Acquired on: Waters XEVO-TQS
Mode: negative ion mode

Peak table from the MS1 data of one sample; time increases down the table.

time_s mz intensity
245 479.427 1.2e6
245 232.263 1.0e6
248 451.262 2.3e6
248 137.192 2.3e6
248 232.391 1.7e6
248 268.626 1.2e6
248 399.091 1.2e6
248 89.110 1.2e6
248 174.901 1.1e6
248 200.445 1.1e6
250 451.070 1.9e6
250 231.751 1.9e6
250 136.872 1.4e6
250 202.046 1.3e6
250 125.796 1.3e6
250 88.790 9.5e5
253 164.401 2.3e6
253 200.509 1.9e6
253 123.619 1.6e6
253 398.963 1.5e6
253 94.872 1.3e6
253 252.877 1.2e6
253 233.352 1.1e6
253 396.850 9.0e5
253 169.075 9.0e5
256 255.886 2.0e6
256 231.815 1.8e6
256 125.988 1.7e6
256 232.071 1.7e6
256 478.915 1.3e6
256 298.906 1.2e6
256 132.838 1.0e6
258 168.947 1.6e6
258 118.881 1.2e6
258 125.732 1.1e6
258 201.662 1.0e6
258 241.098 8.8e5
261 231.687 1.8e6
261 136.744 1.4e6
261 265.169 1.3e6
